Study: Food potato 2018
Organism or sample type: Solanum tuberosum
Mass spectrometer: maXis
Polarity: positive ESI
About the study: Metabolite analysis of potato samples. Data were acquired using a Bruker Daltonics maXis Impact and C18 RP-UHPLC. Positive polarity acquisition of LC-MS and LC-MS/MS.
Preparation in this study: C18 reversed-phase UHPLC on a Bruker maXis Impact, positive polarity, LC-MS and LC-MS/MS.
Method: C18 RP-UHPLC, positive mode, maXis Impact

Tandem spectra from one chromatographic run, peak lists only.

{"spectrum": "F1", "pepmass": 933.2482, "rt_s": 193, "mass": [317.060, 318.064, 319.066, 479.110, 480.114, 771.199, 772.203, 933.249], "abundance": [1000, 187, 31, 183, 44, 173, 75, 113]}

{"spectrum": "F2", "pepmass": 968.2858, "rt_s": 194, "mass": [147.041, 167.031, 209.040, 293.097, 317.060, 318.064, 319.066, 335.071, 479.111, 480.113, 771.199, 772.202, 773.202, 802.212, 933.247, 934.252, 935.255], "abundance": [53, 21, 21, 80, 1000, 240, 59, 89, 216, 67, 199, 83, 21, 28, 176, 91, 25]}

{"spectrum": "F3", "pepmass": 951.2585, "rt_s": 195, "mass": [147.041, 148.044, 167.031, 209.041, 210.044, 213.088, 275.086, 276.091, 293.097, 294.100, 317.060, 318.063, 335.071, 336.074, 359.070, 377.080, 479.110, 771.200], "abundance": [771, 80, 296, 514, 56, 34, 277, 48, 702, 117, 346, 55, 1000, 183, 45, 32, 63, 49]}

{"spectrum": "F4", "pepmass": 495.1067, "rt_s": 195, "mass": [120.080, 127.038, 129.101, 147.042, 148.044, 167.031, 209.041, 257.030, 277.039, 295.042, 317.061, 321.063, 333.056, 334.062, 373.014, 391.026, 409.038, 410.041], "abundance": [111, 95, 123, 1000, 121, 684, 144, 120, 223, 136, 330, 113, 474, 170, 160, 383, 632, 151]}

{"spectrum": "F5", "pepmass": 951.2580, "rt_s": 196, "mass": [147.041, 148.044, 167.031, 209.041, 210.044, 213.087, 275.087, 276.090, 293.097, 294.100, 317.060, 318.064, 331.075, 335.070, 336.074, 359.070, 479.109, 771.197], "abundance": [976, 94, 381, 644, 63, 43, 277, 44, 738, 127, 427, 70, 42, 1000, 182, 45, 57, 43]}

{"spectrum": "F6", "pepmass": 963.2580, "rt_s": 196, "mass": [147.041, 167.031, 293.096, 317.060, 318.063, 319.065, 335.070, 479.110, 480.114, 801.209, 802.211, 963.257], "abundance": [60, 26, 59, 1000, 156, 28, 38, 177, 44, 151, 61, 104]}

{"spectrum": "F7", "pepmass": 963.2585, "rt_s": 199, "mass": [147.041, 275.087, 293.096, 317.060, 318.063, 319.063, 331.076, 479.110, 480.111, 801.208, 802.213, 963.256], "abundance": [135, 30, 99, 1000, 161, 21, 44, 176, 35, 112, 59, 77]}

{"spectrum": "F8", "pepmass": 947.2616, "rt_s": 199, "mass": [331.075, 332.078, 333.080, 493.125, 494.128, 785.213, 786.217, 947.262], "abundance": [1000, 179, 26, 174, 47, 167, 78, 121]}

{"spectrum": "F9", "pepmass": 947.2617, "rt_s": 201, "mass": [147.041, 209.041, 293.096, 301.065, 317.060, 331.075, 332.079, 333.080, 335.070, 493.125, 494.128, 785.213, 786.216, 947.261], "abundance": [38, 53, 48, 20, 33, 1000, 187, 31, 35, 163, 39, 160, 68, 103]}

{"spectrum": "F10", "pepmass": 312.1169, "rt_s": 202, "mass": [89.037, 117.031, 134.033, 145.025, 146.028, 149.056, 150.060, 177.051, 178.054], "abundance": [37, 248, 21, 963, 78, 249, 20, 1000, 84]}

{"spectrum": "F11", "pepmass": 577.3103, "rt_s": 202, "mass": [86.095, 120.078, 129.100, 130.047, 147.073, 185.161, 187.104, 207.109, 276.165, 284.119, 302.129, 326.166, 341.140, 358.165, 491.253, 502.289, 570.313, 571.317], "abundance": [161, 172, 1000, 269, 341, 375, 230, 149, 175, 135, 133, 246, 150, 214, 170, 140, 723, 227]}

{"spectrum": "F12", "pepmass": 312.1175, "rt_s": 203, "mass": [117.030, 145.025, 146.032, 147.044, 149.056, 177.052], "abundance": [202, 1000, 83, 47, 264, 876]}

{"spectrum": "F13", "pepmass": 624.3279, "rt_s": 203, "mass": [136.072, 393.963, 475.984, 477.980, 539.995, 558.006, 622.017], "abundance": [29, 24, 27, 42, 102, 42, 1000]}

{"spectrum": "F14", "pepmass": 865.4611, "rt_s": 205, "mass": [129.100, 147.042, 147.073, 185.162, 228.131, 246.140, 358.168, 374.196, 456.273, 502.288, 570.312, 736.385, 742.893, 759.383, 759.892, 792.428, 792.926, 865.461], "abundance": [414, 60, 134, 152, 62, 129, 67, 59, 114, 59, 111, 78, 73, 78, 74, 86, 74, 1000]}

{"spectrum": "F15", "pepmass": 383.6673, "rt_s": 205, "mass": [84.043, 86.095, 110.069, 120.078, 121.081, 129.100, 136.073, 166.084, 176.115, 202.106, 214.106, 227.100, 231.119, 247.124, 258.095, 275.118, 276.126, 356.137], "abundance": [112, 61, 1000, 511, 80, 125, 85, 84, 214, 71, 68, 153, 220, 118, 101, 158, 65, 59]}

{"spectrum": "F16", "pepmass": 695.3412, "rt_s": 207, "mass": [129.100, 130.047, 147.074, 183.146, 185.052, 202.079, 207.061, 230.073, 246.141, 325.133, 326.165, 327.127, 491.253, 502.287, 580.808, 581.310, 581.813, 590.316], "abundance": [585, 233, 505, 686, 218, 219, 197, 1000, 239, 380, 961, 310, 180, 236, 525, 492, 218, 199]}

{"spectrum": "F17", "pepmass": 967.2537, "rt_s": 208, "mass": [111.041, 147.041, 148.045, 167.031, 168.034, 169.046, 185.041, 186.044, 213.087, 231.099, 257.077, 275.086, 276.089, 293.097, 294.100, 295.101, 317.059, 455.146], "abundance": [31, 722, 73, 361, 31, 24, 299, 22, 39, 38, 30, 248, 38, 1000, 147, 26, 72, 31]}

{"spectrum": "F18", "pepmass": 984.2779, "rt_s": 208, "mass": [147.041, 148.044, 167.030, 169.046, 185.041, 201.051, 213.087, 231.097, 257.076, 275.086, 276.089, 293.097, 294.100, 295.101, 317.059, 535.097, 982.498], "abundance": [659, 57, 204, 23, 162, 30, 26, 24, 24, 650, 117, 1000, 177, 28, 25, 74, 23]}

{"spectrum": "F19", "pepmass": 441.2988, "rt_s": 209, "mass": [72.080, 86.095, 87.098, 116.068, 185.161, 186.164, 213.156, 214.159, 229.150, 230.153, 326.238], "abundance": [22, 229, 22, 389, 1000, 112, 619, 74, 292, 30, 31]}

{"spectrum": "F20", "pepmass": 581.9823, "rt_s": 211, "mass": [84.080, 86.095, 120.079, 129.100, 130.047, 147.073, 185.162, 201.120, 207.109, 229.114, 276.166, 326.166, 341.140, 358.166, 456.274, 491.252, 570.314, 571.316], "abundance": [158, 260, 170, 1000, 264, 334, 339, 276, 145, 152, 183, 250, 135, 215, 130, 159, 633, 214]}

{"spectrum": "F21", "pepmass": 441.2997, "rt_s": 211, "mass": [72.080, 86.095, 116.068, 117.072, 185.161, 186.165, 213.156, 214.159, 229.150, 230.154, 326.238], "abundance": [38, 288, 417, 29, 1000, 111, 608, 70, 269, 30, 26]}

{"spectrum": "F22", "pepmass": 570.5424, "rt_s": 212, "mass": [84.043, 86.095, 102.054, 119.047, 129.100, 130.084, 133.059, 136.073, 137.077, 138.088, 147.110, 156.099, 183.110, 201.120, 229.114, 251.100, 279.092, 350.213], "abundance": [62, 72, 66, 58, 86, 58, 75, 1000, 97, 45, 80, 69, 171, 350, 61, 60, 55, 56]}

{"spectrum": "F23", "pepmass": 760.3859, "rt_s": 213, "mass": [86.096, 129.099, 136.073, 147.042, 183.110, 201.119, 229.115, 346.707, 446.727, 447.234, 489.270, 503.268, 503.766, 559.803, 610.333, 754.378, 754.716, 760.388], "abundance": [127, 162, 1000, 245, 232, 858, 167, 152, 768, 373, 191, 269, 134, 112, 148, 118, 161, 270]}

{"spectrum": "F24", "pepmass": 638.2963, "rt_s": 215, "mass": [123.042, 165.052, 221.124, 222.109, 223.112, 236.124, 293.181, 294.184, 310.207, 456.242, 457.236, 458.235, 474.252, 475.255, 476.258, 638.296], "abundance": [41, 40, 28, 1000, 126, 87, 840, 154, 25, 897, 327, 78, 894, 274, 42, 381]}

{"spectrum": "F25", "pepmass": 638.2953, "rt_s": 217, "mass": [123.042, 129.100, 136.073, 165.053, 221.124, 222.109, 223.113, 236.124, 292.197, 293.180, 294.182, 456.242, 457.236, 458.232, 474.252, 475.254, 476.255, 638.296], "abundance": [58, 39, 44, 31, 26, 1000, 112, 87, 24, 691, 112, 739, 259, 54, 670, 209, 26, 266]}

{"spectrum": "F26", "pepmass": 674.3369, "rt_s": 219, "mass": [86.095, 129.063, 129.100, 130.047, 136.073, 143.114, 147.074, 155.080, 200.100, 211.139, 260.156, 263.134, 271.172, 285.151, 299.166, 343.154, 360.185, 361.188], "abundance": [266, 292, 179, 526, 351, 232, 828, 211, 537, 232, 373, 578, 344, 203, 308, 179, 1000, 258]}

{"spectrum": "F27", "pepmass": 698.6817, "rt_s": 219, "mass": [86.095, 110.069, 120.078, 129.099, 147.039, 157.093, 185.128, 187.140, 239.111, 271.135, 317.184, 338.179, 355.207, 536.310, 620.772, 630.282, 633.359, 634.363], "abundance": [216, 108, 101, 651, 112, 175, 101, 109, 107, 96, 328, 134, 122, 145, 92, 97, 1000, 412]}

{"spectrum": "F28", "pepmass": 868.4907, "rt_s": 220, "mass": [866.474, 868.490], "abundance": [5, 1000]}

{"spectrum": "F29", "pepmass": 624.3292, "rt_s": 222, "mass": [120.079, 129.100, 166.084, 185.162, 253.115, 326.167, 393.964, 455.981, 475.987, 477.982, 539.997, 558.008, 570.316, 622.019], "abundance": [23, 21, 53, 28, 48, 25, 24, 21, 27, 43, 108, 38, 26, 1000]}

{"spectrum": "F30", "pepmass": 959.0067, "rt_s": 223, "mass": [147.041, 197.088, 215.100, 256.127, 268.127, 286.134, 293.098, 369.173, 387.181, 452.206, 470.219, 471.217, 488.230, 488.275, 583.301, 584.304, 612.254, 959.006], "abundance": [123, 104, 115, 54, 172, 252, 91, 130, 129, 202, 357, 83, 61, 55, 133, 53, 56, 1000]}

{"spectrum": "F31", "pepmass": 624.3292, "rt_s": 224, "mass": [393.963, 455.980, 475.985, 477.981, 539.997, 558.008, 622.019], "abundance": [21, 23, 26, 46, 108, 39, 1000]}

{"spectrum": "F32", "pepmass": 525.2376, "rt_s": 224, "mass": [110.070, 119.048, 120.076, 127.082, 129.101, 136.074, 137.076, 146.058, 147.042, 166.084, 181.095, 207.062, 208.067, 209.089, 273.119, 344.163, 361.193, 492.250], "abundance": [166, 96, 235, 81, 211, 1000, 99, 178, 104, 79, 339, 294, 82, 170, 233, 114, 108, 153]}

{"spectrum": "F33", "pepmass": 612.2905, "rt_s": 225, "mass": [70.065, 86.095, 120.078, 129.100, 136.073, 169.095, 214.114, 230.072, 235.105, 240.132, 263.135, 264.138, 329.139, 355.156, 359.113, 373.168, 458.178, 488.190], "abundance": [55, 62, 88, 127, 49, 52, 79, 77, 52, 51, 1000, 203, 123, 42, 52, 57, 46, 52]}

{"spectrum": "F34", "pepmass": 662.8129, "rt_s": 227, "mass": [70.064, 84.080, 86.095, 120.079, 129.100, 173.125, 174.127, 201.120, 230.073, 240.129, 263.134, 264.138, 315.160, 359.113, 430.186, 488.190, 559.230, 602.231], "abundance": [42, 32, 29, 52, 94, 394, 37, 110, 58, 34, 1000, 165, 25, 59, 31, 28, 26, 75]}

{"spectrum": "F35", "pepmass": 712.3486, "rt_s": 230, "mass": [70.065, 72.080, 86.095, 120.079, 129.100, 173.126, 183.110, 201.121, 230.074, 263.135, 264.139, 282.177, 329.145, 359.116, 373.166, 504.272, 529.254, 602.236], "abundance": [36, 26, 28, 29, 51, 100, 48, 93, 35, 1000, 156, 50, 22, 31, 24, 26, 26, 29]}

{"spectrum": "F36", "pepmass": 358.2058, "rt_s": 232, "mass": [84.082, 86.096, 110.070, 129.100, 138.066, 143.116, 156.074, 166.060, 176.116, 178.130, 223.152, 224.172, 234.118, 251.148, 266.156, 269.154], "abundance": [108, 143, 1000, 315, 47, 422, 492, 118, 51, 100, 50, 53, 79, 98, 58, 109]}

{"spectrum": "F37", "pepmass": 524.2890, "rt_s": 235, "mass": [85.029, 120.078, 127.039, 129.053, 129.100, 136.072, 145.049, 147.060, 163.059, 233.163, 263.134, 264.138, 396.319, 398.337, 399.340, 400.346], "abundance": [43, 33, 21, 46, 56, 33, 47, 23, 20, 24, 57, 22, 31, 1000, 273, 44]}

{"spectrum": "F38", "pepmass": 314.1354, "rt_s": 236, "mass": [89.038, 91.053, 93.068, 103.053, 117.031, 121.063, 122.066, 145.026, 146.030, 149.058, 177.052, 178.055, 314.135], "abundance": [23, 56, 52, 91, 191, 729, 47, 837, 60, 113, 1000, 102, 29]}

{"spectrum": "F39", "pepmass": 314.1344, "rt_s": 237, "mass": [91.050, 93.066, 103.052, 117.031, 121.063, 145.026, 146.029, 149.056, 177.051, 178.056], "abundance": [44, 51, 131, 136, 664, 838, 43, 168, 1000, 75]}

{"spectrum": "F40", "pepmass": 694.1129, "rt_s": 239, "mass": [86.096, 102.052, 120.079, 129.100, 136.073, 137.076, 138.088, 156.098, 183.111, 183.148, 201.120, 202.122, 211.139, 227.102, 229.116, 244.087, 251.098, 279.092], "abundance": [69, 61, 56, 143, 1000, 121, 65, 61, 170, 143, 707, 102, 79, 62, 151, 62, 73, 87]}

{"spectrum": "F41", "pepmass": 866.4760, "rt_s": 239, "mass": [129.053, 129.098, 253.192, 413.131, 864.457, 864.500, 866.477], "abundance": [12, 8, 9, 14, 7, 6, 1000]}

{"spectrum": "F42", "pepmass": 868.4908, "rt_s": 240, "mass": [866.476, 868.492], "abundance": [290, 1000]}

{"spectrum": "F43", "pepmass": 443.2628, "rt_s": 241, "mass": [85.027, 129.053, 396.320, 398.336, 399.339, 400.343], "abundance": [48, 39, 46, 1000, 310, 42]}

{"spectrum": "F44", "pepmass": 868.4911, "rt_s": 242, "mass": [866.475, 868.492], "abundance": [35, 1000]}

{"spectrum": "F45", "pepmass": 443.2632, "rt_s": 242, "mass": [85.027, 129.052, 398.336, 399.339, 400.342], "abundance": [60, 44, 1000, 313, 40]}

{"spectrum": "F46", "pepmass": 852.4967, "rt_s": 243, "mass": [850.481, 852.498], "abundance": [50, 1000]}

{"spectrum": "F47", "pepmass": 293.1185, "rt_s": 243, "mass": [71.049, 83.049, 85.027, 99.043, 111.042, 113.057, 117.053, 125.059, 127.037, 129.053, 137.055, 139.035, 147.063, 149.056, 153.052, 154.053, 157.047, 171.062], "abundance": [189, 302, 1000, 132, 651, 108, 90, 110, 144, 462, 113, 123, 132, 70, 685, 93, 114, 332]}

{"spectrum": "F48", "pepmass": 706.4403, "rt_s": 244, "mass": [136.073, 263.134, 704.424, 706.441], "abundance": [6, 20, 6, 1000]}

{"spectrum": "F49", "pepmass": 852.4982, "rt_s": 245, "mass": [852.499, 852.889, 852.990], "abundance": [1000, 24, 16]}

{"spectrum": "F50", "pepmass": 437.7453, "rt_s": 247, "mass": [71.050, 84.080, 85.027, 120.079, 129.053, 147.064, 165.161, 183.172, 239.090, 398.336, 399.339, 400.346], "abundance": [45, 46, 105, 87, 120, 47, 45, 47, 35, 1000, 339, 56]}

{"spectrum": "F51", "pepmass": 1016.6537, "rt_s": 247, "mass": [86.095, 130.062, 159.089, 175.106, 181.060, 183.147, 227.063, 261.120, 263.136, 270.105, 298.100, 318.143, 367.121, 368.121, 413.128, 510.179, 997.897, 1016.659], "abundance": [201, 668, 641, 411, 260, 581, 345, 181, 179, 322, 797, 260, 592, 180, 625, 229, 195, 1000]}

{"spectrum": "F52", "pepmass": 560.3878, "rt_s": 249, "mass": [86.097, 129.099, 182.076, 251.068, 558.374, 560.388], "abundance": [27, 16, 15, 19, 71, 1000]}

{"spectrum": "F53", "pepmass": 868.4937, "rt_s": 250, "mass": [866.483, 868.495], "abundance": [8, 1000]}

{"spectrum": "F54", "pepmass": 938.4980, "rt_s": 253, "mass": [129.101, 218.147, 894.509, 895.512, 896.518, 935.475, 935.977, 936.476, 938.499], "abundance": [8, 8, 51, 28, 7, 6, 9, 7, 1000]}

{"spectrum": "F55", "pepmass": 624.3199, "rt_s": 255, "mass": [129.100, 173.126, 245.125, 393.965, 455.983, 475.988, 477.983, 540.000, 558.009, 622.022], "abundance": [23, 25, 23, 25, 22, 26, 44, 112, 39, 1000]}

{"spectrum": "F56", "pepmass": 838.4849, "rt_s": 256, "mass": [129.100, 136.071, 147.073, 167.031, 185.164, 186.084, 244.088, 838.484], "abundance": [24, 21, 18, 34, 30, 22, 21, 1000]}

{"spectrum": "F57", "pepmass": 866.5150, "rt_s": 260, "mass": [120.079, 147.045, 245.124, 344.192, 509.266, 864.498, 866.516], "abundance": [7, 5, 5, 6, 6, 35, 1000]}

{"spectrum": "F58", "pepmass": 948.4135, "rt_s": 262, "mass": [120.079, 136.073, 159.091, 188.069, 205.095, 257.126, 276.133, 285.121, 302.147, 303.147, 328.162, 342.142, 373.184, 374.188, 560.243, 561.256, 577.274, 948.411], "abundance": [172, 251, 205, 480, 1000, 418, 176, 366, 402, 118, 262, 171, 379, 120, 379, 162, 156, 160]}

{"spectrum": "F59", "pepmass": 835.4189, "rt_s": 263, "mass": [120.079, 166.085, 173.125, 201.122, 217.131, 245.126, 246.129, 265.152, 282.178, 344.193, 345.196, 509.271, 510.273, 629.812, 630.313, 703.345, 703.845, 752.879], "abundance": [179, 127, 179, 246, 558, 1000, 161, 446, 168, 606, 148, 985, 348, 185, 148, 123, 126, 142]}

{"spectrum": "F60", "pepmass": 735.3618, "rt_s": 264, "mass": [120.078, 129.101, 136.070, 165.051, 182.079, 183.081, 201.125, 207.106, 217.136, 219.141, 235.107, 245.125, 265.154, 344.195, 390.259, 391.261, 392.268, 509.273], "abundance": [105, 165, 176, 98, 1000, 72, 60, 83, 131, 60, 81, 141, 75, 126, 564, 178, 56, 98]}
